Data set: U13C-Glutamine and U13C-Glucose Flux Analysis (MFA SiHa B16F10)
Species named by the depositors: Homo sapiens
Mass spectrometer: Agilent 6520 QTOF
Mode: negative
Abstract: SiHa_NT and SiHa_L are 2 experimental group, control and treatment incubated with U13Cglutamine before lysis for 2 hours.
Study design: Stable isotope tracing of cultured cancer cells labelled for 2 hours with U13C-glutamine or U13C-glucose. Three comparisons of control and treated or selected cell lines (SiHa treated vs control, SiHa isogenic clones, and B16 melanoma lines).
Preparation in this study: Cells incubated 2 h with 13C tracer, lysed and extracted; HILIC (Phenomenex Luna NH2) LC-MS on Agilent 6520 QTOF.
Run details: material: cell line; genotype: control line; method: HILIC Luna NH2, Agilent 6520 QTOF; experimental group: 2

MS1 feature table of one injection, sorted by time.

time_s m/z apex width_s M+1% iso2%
398 794.559 2.3e3 67 - -
398 182.047 1.8e3 37 - -
399 335.138 1.7e3 94 - -
400 684.599 1.2e3 52 - -
400 194.939 1.2e3 43 - -
401 372.066 2.1e3 17 - -
401 259.107 1.7e3 68 - -
401 599.501 1.5e3 43 - -
401 160.044 1.3e3 18 - -
402 292.073 2.0e3 87 - -
402 116.962 1.4e3 58 - -
402 160.042 1.1e3 36 - -
403 174.956 2.1e3 57 - -
403 796.577 1.4e3 55 - -
403 320.132 1.4e3 8 - -
403 157.087 1.0e3 8 - -
404 165.057 3.3e3 25 - -
404 355.095 2.2e3 48 - -
404 389.310 1.4e3 11 - -
405 442.135 1.6e3 11 - -
405 827.612 1.5e3 54 - -
405 156.947 1.3e3 10 - -
405 212.077 1.3e3 25 - -
405 233.046 1.1e3 26 - -
405 375.131 1.1e3 14 - -
406 173.957 2.3e3 165 - -
406 232.924 2.0e3 115 - -
406 386.817 1.6e3 76 - -
406 428.110 1.4e3 18 - -
407 177.040 1.6e3 14 - -
407 320.129 1.4e3 52 - -
407 467.175 1.1e3 20 - -
408 413.169 1.2e3 37 - -
408 829.617 1.1e3 52 - -
409 348.152 1.9e3 68 - -
409 355.093 1.8e3 36 - -
409 352.856 1.3e3 88 - -
409 244.084 1.1e3 27 - -
410 574.481 3.0e3 39 - -
410 249.027 1.4e3 10 - -
410 331.122 1.1e3 17 - -
410 387.161 1.1e3 7 - -
411 430.061 2.3e3 61 - -
411 171.136 1.4e3 40 - -
411 292.891 1.4e3 111 - -
411 171.099 1.3e3 26 - -
411 373.175 1.0e3 10 - -
412 479.173 1.5e3 39 - -
412 253.021 1.1e3 20 - -
412 209.067 1.1e3 7 - -
413 823.592 4.0e3 53 57 -
413 575.483 1.1e3 40 - -
414 600.234 1.8e3 65 - -
414 131.070 1.5e3 30 - -
414 359.117 1.5e3 36 - -
414 375.136 1.1e3 29 - -
414 582.511 1.1e3 41 - -
415 289.058 2.6e3 84 - -
416 466.174 1.4e3 38 - -
416 576.491 1.2e3 42 - -
416 750.548 1.0e3 7 - -
416 353.082 1.0e3 7 - -
417 235.180 2.4e3 72 - -
417 596.525 2.1e3 34 49 25
417 115.074 1.5e3 47 - -
417 286.100 1.4e3 48 - -
417 580.504 1.3e3 45 - -
417 390.813 1.3e3 45 - -
417 131.075 1.2e3 13 - -
418 536.504 2.5e3 33 45 24
418 334.140 1.2e3 30 - -
418 220.064 1.2e3 9 - -
419 247.042 2.8e3 44 - -
419 573.483 2.3e3 40 - -
419 173.095 2.1e3 8 - -
419 331.266 1.7e3 135 28 -
420 465.171 3.6e3 72 - -
420 157.085 1.3e3 43 - -
421 272.101 1.4e3 60 - -
421 578.498 1.3e3 41 - -
422 116.961 1.1e3 9 - -
423 441.140 2.4e3 26 - -
423 329.093 2.0e3 5 - -
423 281.246 1.1e3 20 - -
423 442.135 1.1e3 27 - -
424 345.125 1.6e3 7 - -
424 832.516 1.0e3 24 53 -
424 439.175 1.0e3 8 - -
425 203.080 2.0e3 17 - -
425 239.073 1.5e3 11 - -
425 535.219 1.2e3 42 - -
425 253.018 1.0e3 15 - -
426 407.156 2.0e3 101 - -
426 212.076 1.3e3 23 - -
426 223.047 1.3e3 13 - -
426 258.919 1.1e3 12 - -
426 459.153 1.0e3 26 - -
427 352.142 1.3e3 15 - -
427 354.854 1.1e3 40 - -
428 352.079 4.0e3 19 - -
